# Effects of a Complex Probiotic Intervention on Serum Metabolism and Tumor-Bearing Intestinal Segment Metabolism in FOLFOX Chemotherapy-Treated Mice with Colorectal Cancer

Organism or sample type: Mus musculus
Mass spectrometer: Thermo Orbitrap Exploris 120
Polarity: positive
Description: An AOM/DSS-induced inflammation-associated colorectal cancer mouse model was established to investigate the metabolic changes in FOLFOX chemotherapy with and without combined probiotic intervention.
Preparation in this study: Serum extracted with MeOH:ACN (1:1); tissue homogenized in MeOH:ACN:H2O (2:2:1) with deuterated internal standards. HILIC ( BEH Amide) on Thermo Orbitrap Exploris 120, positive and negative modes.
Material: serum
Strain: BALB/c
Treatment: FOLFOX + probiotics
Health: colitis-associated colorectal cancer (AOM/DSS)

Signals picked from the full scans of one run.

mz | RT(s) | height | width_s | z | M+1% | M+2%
480.309 | 65 | 8.5e4 | 5 | - | - | -
170.096 | 65 | 7.8e4 | 11 | - | - | -
267.039 | 65 | 7.4e4 | 3 | - | - | -
816.644 | 65 | 6.7e4 | 4 | - | - | -
512.468 | 66 | 6.0e5 | 13 | 1 | 43 | -
249.028 | 66 | 4.8e5 | 5 | - | - | -
233.051 | 66 | 1.4e5 | 5 | - | - | -
186.066 | 66 | 1.3e5 | 25 | - | - | -
152.071 | 66 | 9.1e4 | 5 | - | - | -
125.107 | 66 | 6.9e4 | 5 | - | - | -
179.082 | 66 | 6.7e4 | 4 | - | - | -
160.060 | 67 | 2.2e5 | 26 | - | - | -
375.037 | 67 | 2.0e5 | 3 | - | - | -
175.955 | 67 | 1.3e5 | 5 | - | - | -
243.098 | 67 | 1.1e5 | 3 | - | - | -
379.223 | 67 | 9.4e4 | 6 | - | - | -
290.055 | 67 | 7.8e4 | 3 | - | - | -
75.100 | 67 | 8.4e5 | 46 | - | - | -
845.593 | 67 | 6.1e5 | 7 | 1 | 51 | -
110.071 | 67 | 2.8e5 | 37 | - | - | -
136.062 | 67 | 2.7e5 | 9 | - | - | -
274.094 | 67 | 2.2e5 | 26 | - | - | -
257.067 | 67 | 2.1e5 | 28 | - | - | -
482.325 | 67 | 1.9e5 | 10 | - | - | -
815.549 | 67 | 1.7e5 | 5 | - | - | -
228.196 | 67 | 1.6e5 | 29 | - | - | -
871.608 | 67 | 1.4e5 | 4 | - | - | -
807.537 | 67 | 1.4e5 | 8 | - | - | -
111.055 | 68 | 3.1e6 | 42 | - | - | -
324.059 | 68 | 2.4e6 | 3 | 1 | 11 | -
308.085 | 68 | 7.9e5 | 3 | - | - | -
829.620 | 68 | 7.2e5 | 6 | 1 | 48 | -
510.356 | 68 | 4.7e5 | 7 | 1 | 22 | -
554.325 | 68 | 4.6e5 | 7 | 1 | 35 | -
843.578 | 68 | 4.4e5 | 5 | 1 | 40 | -
416.301 | 68 | 4.2e5 | 4 | - | - | -
847.608 | 68 | 4.1e5 | 5 | 1 | 54 | -
827.606 | 68 | 3.7e5 | 7 | 1 | 67 | -
162.066 | 68 | 3.5e5 | 25 | - | - | -
409.199 | 68 | 3.2e5 | 5 | - | - | -
87.055 | 68 | 2.8e5 | 40 | - | - | -
331.205 | 68 | 2.5e5 | 7 | - | - | -
267.072 | 68 | 2.2e5 | 9 | - | - | -
165.066 | 68 | 1.8e5 | 6 | - | - | -
127.098 | 68 | 1.7e5 | 23 | - | - | -
307.108 | 68 | 1.7e5 | 28 | - | - | -
855.636 | 68 | 1.7e5 | 7 | 1 | 55 | -
231.088 | 68 | 1.5e5 | 19 | - | - | -
730.596 | 68 | 1.4e5 | 18 | - | - | -
132.066 | 68 | 1.3e5 | 11 | - | - | -
452.287 | 68 | 1.2e5 | 5 | - | - | -
339.134 | 68 | 1.0e5 | 7 | - | - | -
831.694 | 68 | 1.0e5 | 7 | - | - | -
89.035 | 68 | 9.8e4 | 12 | - | - | -
823.668 | 68 | 9.5e4 | 5 | - | - | -
304.108 | 68 | 9.5e4 | 4 | - | - | -
884.567 | 68 | 9.5e4 | 6 | - | - | -
284.222 | 68 | 8.6e4 | 5 | - | - | -
204.086 | 68 | 8.4e4 | 4 | - | - | -
267.059 | 69 | 5.2e5 | 3 | - | - | -
510.452 | 69 | 3.3e5 | 12 | 1 | 37 | -
169.061 | 69 | 2.3e5 | 33 | - | - | -
359.193 | 69 | 2.3e5 | 3 | - | - | -
317.211 | 69 | 2.0e5 | 7 | - | - | -
337.143 | 69 | 2.0e5 | 10 | - | - | -
89.626 | 69 | 1.8e5 | 8 | - | - | -
90.410 | 69 | 1.4e5 | 31 | - | - | -
254.067 | 69 | 1.2e5 | 23 | - | - | -
800.671 | 69 | 1.1e5 | 19 | - | - | -
92.629 | 69 | 1.0e5 | 7 | - | - | -
364.142 | 69 | 1.0e5 | 16 | - | - | -
363.217 | 69 | 1.7e6 | 5 | 1 | 22 | -
112.050 | 69 | 1.1e6 | 5 | - | - | -
335.222 | 69 | 3.5e5 | 8 | - | - | -
150.076 | 69 | 3.3e5 | 19 | - | - | -
96.922 | 69 | 2.5e5 | 13 | - | - | -
114.893 | 69 | 1.5e5 | 12 | - | - | -
202.918 | 69 | 1.2e5 | 3 | - | - | -
282.279 | 69 | 1.2e5 | 9 | - | - | -
213.149 | 69 | 1.1e5 | 5 | - | - | -
838.684 | 69 | 9.5e4 | 5 | - | - | -
806.669 | 69 | 8.3e4 | 5 | - | - | -
652.412 | 69 | 7.4e4 | 7 | - | - | -
257.113 | 70 | 1.4e6 | 5 | 1 | 15 | -
354.157 | 70 | 2.7e5 | 3 | - | - | -
262.103 | 70 | 2.5e5 | 3 | - | - | -
841.715 | 70 | 1.8e5 | 29 | - | - | -
305.976 | 70 | 1.7e5 | 5 | - | - | -
245.077 | 71 | 2.0e6 | 5 | 1 | 12 | -
733.997 | 71 | 1.5e6 | 15 | - | - | -
79.008 | 71 | 1.1e6 | 3 | - | - | -
299.089 | 71 | 6.8e5 | 23 | - | - | -
730.002 | 71 | 6.2e5 | 14 | - | - | -
718.022 | 71 | 4.1e5 | 18 | - | - | -
720.020 | 71 | 4.0e5 | 21 | - | - | -
716.025 | 71 | 3.7e5 | 21 | - | - | -
203.081 | 71 | 3.4e5 | 34 | - | - | -
739.988 | 71 | 3.4e5 | 15 | - | - | -
290.002 | 71 | 2.5e5 | 17 | - | - | -
91.966 | 71 | 2.1e5 | 7 | - | - | -
86.399 | 71 | 1.7e5 | 10 | - | - | -
218.139 | 71 | 1.5e5 | 3 | - | - | -
454.294 | 71 | 1.4e5 | 5 | - | - | -
313.078 | 71 | 1.3e5 | 5 | - | - | -
333.069 | 71 | 1.3e5 | 15 | - | - | -
80.948 | 71 | 1.2e5 | 3 | - | - | -
79.230 | 71 | 1.5e6 | 3 | - | - | -
731.999 | 71 | 1.2e6 | 15 | - | - | -
79.452 | 71 | 1.2e6 | 3 | - | - | -
737.991 | 71 | 7.4e5 | 14 | - | - | -
739.102 | 71 | 5.4e5 | 12 | - | - | -
360.977 | 71 | 5.4e5 | 12 | - | - | -
743.096 | 71 | 5.0e5 | 13 | - | - | -
356.982 | 71 | 3.1e5 | 12 | - | - | -
220.108 | 71 | 2.4e5 | 40 | - | - | -
882.547 | 71 | 1.8e5 | 5 | - | - | -
747.090 | 71 | 1.6e5 | 8 | - | - | -
205.075 | 71 | 1.6e5 | 9 | - | - | -
884.536 | 71 | 1.6e5 | 3 | - | - | -
364.085 | 71 | 1.5e5 | 8 | - | - | -
753.594 | 71 | 1.5e5 | 7 | - | - | -
570.458 | 72 | 3.4e5 | 42 | - | - | -
563.524 | 72 | 2.7e5 | 7 | 1 | 55 | -
722.016 | 72 | 2.1e5 | 21 | - | - | -
728.005 | 72 | 1.8e5 | 6 | - | - | -
722.534 | 72 | 1.7e5 | 3 | - | - | -
499.057 | 73 | 2.2e6 | 21 | - | - | -
497.060 | 73 | 1.7e6 | 26 | - | - | -
501.054 | 73 | 1.5e6 | 27 | - | - | -
660.063 | 73 | 1.0e6 | 27 | - | - | -
658.066 | 73 | 9.9e5 | 23 | - | - | -
607.059 | 73 | 8.5e5 | 21 | 1 | 44 | 67
503.051 | 73 | 8.2e5 | 30 | - | - | -
662.061 | 73 | 6.0e5 | 32 | - | - | -
603.065 | 73 | 4.8e5 | 21 | - | - | -
606.061 | 73 | 4.3e5 | 30 | - | - | -
745.093 | 73 | 3.5e5 | 11 | - | - | -
1034.080 | 73 | 3.1e5 | 29 | - | - | -
1031.086 | 73 | 2.9e5 | 20 | - | - | -
197.973 | 73 | 2.4e5 | 15 | - | - | -
362.974 | 73 | 2.4e5 | 13 | - | - | -
368.078 | 73 | 2.3e5 | 11 | - | - | -
286.044 | 73 | 2.2e5 | 16 | - | - | -
611.054 | 73 | 2.0e5 | 20 | - | - | -
97.028 | 73 | 1.9e5 | 5 | - | - | -
156.984 | 73 | 1.9e5 | 7 | - | - | -
561.527 | 73 | 1.8e5 | 4 | - | - | -
883.541 | 73 | 1.6e5 | 6 | - | - | -
102.128 | 73 | 2.9e6 | 40 | - | - | -
552.060 | 73 | 2.6e6 | 19 | - | - | -
247.092 | 73 | 1.8e6 | 5 | - | - | -
874.073 | 73 | 1.8e6 | 21 | 1 | 82 | 64
873.075 | 73 | 1.7e6 | 21 | - | - | -
115.050 | 73 | 1.6e6 | 5 | - | - | -
442.060 | 73 | 1.4e6 | 21 | - | - | -
735.994 | 73 | 1.2e6 | 16 | - | - | -
550.062 | 73 | 9.8e5 | 19 | - | - | -
232.043 | 73 | 7.9e5 | 15 | - | - | -
78.786 | 73 | 7.3e5 | 5 | - | - | -
981.078 | 73 | 5.7e5 | 31 | - | - | -
656.069 | 73 | 5.7e5 | 20 | - | - | -
399.162 | 73 | 5.4e5 | 5 | - | - | -
1113.588 | 73 | 5.4e5 | 24 | - | - | -
495.063 | 73 | 5.4e5 | 23 | - | - | -
979.081 | 73 | 4.5e5 | 24 | - | - | -
418.553 | 73 | 4.0e5 | 21 | - | - | -
229.082 | 73 | 3.3e5 | 5 | - | - | -
869.080 | 73 | 3.3e5 | 19 | - | - | -
420.550 | 73 | 3.2e5 | 10 | - | - | -
737.104 | 73 | 3.2e5 | 11 | - | - | -
417.555 | 73 | 3.1e5 | 9 | - | - | -
873.575 | 73 | 3.1e5 | 26 | - | - | -
482.405 | 73 | 2.5e5 | 41 | - | - | -
562.525 | 73 | 2.4e5 | 12 | - | - | -
311.548 | 73 | 2.2e5 | 20 | - | - | -
392.051 | 73 | 2.2e5 | 7 | - | - | -
484.436 | 73 | 2.0e5 | 13 | - | - | -
84.081 | 73 | 2.0e5 | 60 | - | - | -
199.970 | 73 | 1.8e5 | 12 | - | - | -
394.047 | 73 | 1.8e5 | 4 | - | - | -
654.072 | 73 | 1.8e5 | 5 | - | - | -
310.550 | 73 | 1.7e5 | 3 | - | - | -
115.063 | 74 | 2.9e6 | 3 | 1 | 6 | -
721.055 | 74 | 2.3e6 | 21 | - | - | -
137.037 | 74 | 2.3e6 | 6 | - | - | -
393.050 | 74 | 2.0e6 | 24 | - | - | -
114.060 | 74 | 1.8e6 | 3 | - | - | -
344.041 | 74 | 1.5e6 | 15 | - | - | -
450.048 | 74 | 9.2e5 | 29 | - | - | -
230.046 | 74 | 6.9e5 | 15 | - | - | -
358.980 | 74 | 6.1e5 | 13 | - | - | -
741.099 | 74 | 5.8e5 | 11 | - | - | -
1112.588 | 74 | 4.6e5 | 24 | - | - | -
341.044 | 74 | 4.4e5 | 19 | - | - | -
664.058 | 74 | 3.8e5 | 27 | - | - | -
105.090 | 74 | 3.6e5 | 9 | - | - | -
685.204 | 74 | 3.4e5 | 52 | - | - | -
604.065 | 74 | 3.4e5 | 7 | - | - | -
874.573 | 74 | 3.1e5 | 20 | 1 | 70 | -
291.038 | 74 | 2.6e5 | 19 | - | - | -
584.474 | 74 | 2.5e5 | 44 | - | - | -
194.070 | 74 | 2.5e5 | 11 | - | - | -
714.981 | 74 | 2.4e5 | 17 | - | - | -
1110.591 | 74 | 2.3e5 | 22 | - | - | -
341.009 | 74 | 2.2e5 | 17 | - | - | -
269.074 | 74 | 2.1e5 | 5 | - | - | -
211.071 | 74 | 2.0e5 | 5 | - | - | -
716.554 | 74 | 1.8e5 | 6 | - | - | -
288.005 | 74 | 1.4e5 | 6 | - | - | -
1029.091 | 74 | 1.4e5 | 7 | - | - | -
553.059 | 75 | 2.3e6 | 18 | - | - | -
554.057 | 75 | 2.1e6 | 19 | 1 | 57 | 33
391.053 | 75 | 2.0e6 | 22 | - | - | -
79.230 | 75 | 1.9e6 | 15 | - | - | -
79.008 | 75 | 1.6e6 | 5 | - | - | -
551.062 | 75 | 1.5e6 | 21 | - | - | -
79.452 | 75 | 1.4e6 | 18 | - | - | -
605.062 | 75 | 1.1e6 | 20 | - | - | -
871.078 | 75 | 1.0e6 | 20 | - | - | -
210.135 | 75 | 8.5e5 | 7 | - | - | -
419.552 | 75 | 4.7e5 | 19 | - | - | -
397.045 | 75 | 3.8e5 | 23 | - | - | -
343.006 | 75 | 3.7e5 | 15 | - | - | -
1035.080 | 75 | 3.4e5 | 21 | - | - | -
345.003 | 75 | 3.1e5 | 21 | - | - | -
183.035 | 75 | 3.0e5 | 13 | - | - | -
366.081 | 75 | 3.0e5 | 11 | - | - | -
79.896 | 75 | 2.8e5 | 21 | - | - | -
715.146 | 75 | 2.8e5 | 16 | - | - | -
452.045 | 75 | 2.6e5 | 21 | - | - | -
712.568 | 75 | 2.6e5 | 15 | - | - | -
124.040 | 75 | 2.5e5 | 9 | - | - | -
553.558 | 75 | 2.2e5 | 17 | - | - | -
443.057 | 75 | 2.2e5 | 19 | - | - | -
558.051 | 75 | 2.0e5 | 4 | - | - | -
180.038 | 75 | 1.9e5 | 11 | - | - | -
438.379 | 75 | 1.9e5 | 37 | - | - | -
86.071 | 75 | 1.8e5 | 5 | - | - | -
98.096 | 75 | 1.6e5 | 52 | - | - | -
1109.591 | 75 | 1.5e5 | 17 | - | - | -
1116.079 | 75 | 1.5e5 | 14 | - | - | -
181.037 | 75 | 2.7e6 | 14 | - | - | -
872.076 | 75 | 1.5e6 | 30 | - | - | -
395.047 | 75 | 1.0e6 | 23 | - | - | -
79.674 | 75 | 7.5e5 | 10 | - | - | -
825.064 | 75 | 6.9e5 | 14 | - | - | -
870.079 | 75 | 6.5e5 | 21 | - | - | -
152.022 | 75 | 5.7e5 | 5 | - | - | -
1186.103 | 75 | 5.5e5 | 14 | - | - | -
200.078 | 75 | 5.5e5 | 5 | - | - | -
154.072 | 75 | 5.3e5 | 5 | - | - | -
234.040 | 75 | 4.0e5 | 15 | - | - | -
337.050 | 75 | 3.8e5 | 16 | - | - | -
549.064 | 75 | 2.6e5 | 13 | - | - | -
132.455 | 75 | 1.9e5 | 17 | - | - | -
183.996 | 75 | 1.8e5 | 15 | - | - | -
421.549 | 75 | 1.7e5 | 6 | - | - | -
178.040 | 75 | 1.6e5 | 7 | - | - | -
132.899 | 75 | 1.6e5 | 17 | - | - | -
715.000 | 75 | 1.4e5 | 6 | - | - | -
161.059 | 75 | 1.3e5 | 13 | - | - | -
1188.099 | 76 | 1.7e6 | 19 | 1 | 17 | -
289.041 | 76 | 1.2e6 | 23 | - | - | -
389.056 | 76 | 8.8e5 | 23 | - | - | -
295.066 | 76 | 8.5e5 | 4 | - | - | -
339.047 | 76 | 7.8e5 | 18 | - | - | -
136.048 | 76 | 5.6e5 | 5 | - | - | -
88.064 | 76 | 4.9e5 | 9 | - | - | -
1115.583 | 76 | 4.5e5 | 21 | 1 | 107 | 74
110.035 | 76 | 4.2e5 | 7 | - | - | -
614.485 | 76 | 3.3e5 | 41 | - | - | -
827.061 | 76 | 2.6e5 | 17 | - | - | -
196.067 | 76 | 2.2e5 | 15 | - | - | -
346.038 | 76 | 2.2e5 | 14 | - | - | -
449.048 | 76 | 2.2e5 | 19 | - | - | -
311.040 | 76 | 2.1e5 | 3 | - | - | -
71.037 | 76 | 2.1e5 | 10 | - | - | -
132.677 | 76 | 2.0e5 | 18 | - | - | -
722.053 | 76 | 2.0e5 | 21 | - | - | -
78.564 | 76 | 2.0e5 | 19 | - | - | -
90.061 | 76 | 2.0e5 | 7 | - | - | -
228.122 | 76 | 1.9e5 | 3 | - | - | -
343.041 | 76 | 1.6e5 | 16 | - | - | -
207.072 | 76 | 1.5e5 | 11 | - | - | -
781.553 | 76 | 1.5e5 | 11 | - | - | -
809.592 | 76 | 1.1e5 | 7 | - | - | -
159.028 | 77 | 2.8e6 | 6 | - | - | -
819.073 | 77 | 1.7e6 | 16 | - | - | -
821.070 | 77 | 1.7e6 | 17 | 1 | 9 | 74
817.076 | 77 | 1.1e6 | 19 | - | - | -
723.052 | 77 | 6.3e5 | 20 | - | - | -
815.079 | 77 | 6.2e5 | 12 | - | - | -
251.101 | 77 | 6.1e5 | 6 | - | - | -
845.592 | 77 | 5.5e5 | 7 | 1 | 63 | -
119.035 | 77 | 5.0e5 | 7 | - | - | -
847.608 | 77 | 4.8e5 | 7 | 1 | 46 | -
268.104 | 77 | 4.5e5 | 7 | - | - | -
871.626 | 77 | 2.7e5 | 6 | 1 | 54 | -
274.081 | 77 | 2.6e5 | 5 | - | - | -
711.570 | 77 | 2.2e5 | 15 | - | - | -
136.038 | 77 | 2.1e5 | 4 | - | - | -
899.659 | 77 | 2.1e5 | 3 | - | - | -
552.560 | 77 | 2.0e5 | 17 | - | - | -
365.550 | 77 | 2.0e5 | 21 | - | - | -
347.000 | 77 | 2.0e5 | 14 | - | - | -
843.577 | 77 | 2.0e5 | 4 | - | - | -
173.086 | 77 | 1.9e5 | 54 | - | - | -
813.082 | 77 | 1.8e5 | 7 | - | - | -
798.537 | 77 | 1.8e5 | 4 | - | - | -
873.639 | 77 | 1.7e5 | 5 | - | - | -
163.042 | 77 | 1.4e5 | 3 | - | - | -
141.067 | 77 | 3.5e5 | 9 | - | - | -
879.066 | 77 | 2.7e5 | 11 | - | - | -
710.988 | 77 | 2.4e5 | 17 | - | - | -
714.029 | 77 | 2.3e5 | 20 | - | - | -
94.040 | 77 | 2.0e5 | 7 | - | - | -
143.064 | 77 | 1.9e5 | 9 | - | - | -
877.565 | 77 | 1.9e5 | 7 | - | - | -
551.561 | 77 | 1.9e5 | 17 | - | - | -
1115.082 | 77 | 1.6e5 | 27 | - | - | -
181.053 | 78 | 1.0e6 | 6 | - | - | -
371.167 | 78 | 2.5e5 | 3 | - | - | -
202.918 | 78 | 1.9e5 | 7 | - | - | -
137.051 | 79 | 2.6e6 | 9 | - | - | -
137.055 | 79 | 1.5e6 | 9 | - | - | -
100.039 | 79 | 1.0e6 | 8 | - | - | -
112.050 | 79 | 6.4e5 | 6 | - | - | -
258.108 | 79 | 6.0e5 | 5 | - | - | -
259.092 | 79 | 4.5e5 | 6 | - | - | -
455.392 | 79 | 2.9e5 | 11 | - | - | -
456.405 | 79 | 2.5e5 | 13 | - | - | -
186.944 | 79 | 1.7e5 | 23 | - | - | -
126.055 | 79 | 1.5e5 | 5 | - | - | -
199.180 | 79 | 1.4e5 | 24 | - | - | -
129.066 | 79 | 1.4e6 | 20 | - | - | -
159.076 | 79 | 7.1e5 | 25 | - | - | -
482.324 | 79 | 2.4e5 | 13 | - | - | -
876.567 | 79 | 2.1e5 | 13 | - | - | -
554.556 | 79 | 2.0e5 | 18 | - | - | -
228.196 | 79 | 1.4e5 | 7 | - | - | -
111.092 | 79 | 1.3e5 | 17 | - | - | -
977.084 | 80 | 2.1e5 | 17 | - | - | -
223.071 | 80 | 1.9e5 | 5 | - | - | -
231.088 | 80 | 1.5e5 | 15 | - | - | -
563.523 | 80 | 1.1e5 | 5 | - | - | -
454.389 | 81 | 8.9e5 | 11 | - | - | -
980.080 | 81 | 5.9e5 | 31 | - | - | -
1114.585 | 81 | 4.6e5 | 31 | - | - | -
187.225 | 81 | 1.4e5 | 17 | - | - | -
610.056 | 81 | 1.4e5 | 8 | - | - | -
364.552 | 81 | 1.4e5 | 13 | - | - | -
790.623 | 81 | 1.3e5 | 5 | - | - | -
980.579 | 81 | 1.2e5 | 9 | - | - | -
89.962 | 81 | 6.4e5 | 18 | - | - | -
90.073 | 81 | 3.1e5 | 19 | - | - | -
263.103 | 81 | 2.3e5 | 3 | - | - | -
536.165 | 81 | 1.6e5 | 21 | - | - | -
908.079 | 81 | 1.5e5 | 10 | - | - | -
819.738 | 81 | 1.4e5 | 5 | 3 | 100 | -
724.530 | 81 | 1.2e5 | 5 | - | - | -
89.731 | 81 | 1.0e5 | 7 | - | - | -
1111.591 | 82 | 4.5e5 | 20 | - | - | -
978.083 | 82 | 3.7e5 | 20 | - | - | -
310.550 | 82 | 1.8e5 | 9 | - | - | -
758.605 | 82 | 1.8e5 | 5 | - | - | -
338.341 | 82 | 1.8e5 | 15 | - | - | -
1087.418 | 82 | 1.7e5 | 10 | - | - | -
366.549 | 82 | 1.7e5 | 29 | - | - | -
392.051 | 82 | 1.6e5 | 15 | - | - | -
976.087 | 82 | 1.3e5 | 6 | - | - | -
756.554 | 82 | 1.2e5 | 5 | - | - | -
813.620 | 82 | 1.1e5 | 4 | - | - | -
984.073 | 83 | 2.5e5 | 21 | 1 | 64 | -
871.578 | 83 | 1.5e5 | 12 | - | - | -
628.499 | 83 | 1.1e5 | 11 | - | - | -
1039.076 | 83 | 1.0e5 | 11 | - | - | -
84.621 | 83 | 8.6e4 | 6 | - | - | -
89.738 | 83 | 1.1e6 | 8 | - | - | -
1088.749 | 83 | 1.4e5 | 10 | - | - | -
715.130 | 83 | 1.3e5 | 3 | - | - | -
822.070 | 83 | 1.1e5 | 13 | - | - | -
998.414 | 84 | 1.7e5 | 16 | - | - | -
1112.089 | 84 | 1.5e5 | 5 | - | - | -
1069.083 | 84 | 1.4e5 | 5 | - | - | -
713.003 | 84 | 1.0e5 | 5 | - | - | -
1029.091 | 84 | 9.6e4 | 10 | - | - | -
158.118 | 84 | 8.0e5 | 3 | - | - | -
86.096 | 84 | 6.2e5 | 9 | - | - | -
983.074 | 84 | 3.9e5 | 30 | - | - | -
1033.082 | 84 | 3.7e5 | 31 | - | - | -
450.358 | 84 | 2.5e5 | 17 | - | - | -
178.040 | 84 | 1.1e5 | 3 | - | - | -
104.107 | 85 | 1.3e5 | 7 | - | - | -
1038.076 | 85 | 1.3e5 | 5 | - | - | -
1114.084 | 85 | 1.2e5 | 5 | - | - | -
364.220 | 86 | 2.4e5 | 22 | - | - | -
421.549 | 86 | 1.7e5 | 8 | - | - | -
442.389 | 86 | 1.6e5 | 11 | - | - | -
1070.416 | 86 | 1.4e5 | 7 | - | - | -
986.070 | 86 | 9.3e4 | 7 | - | - | -
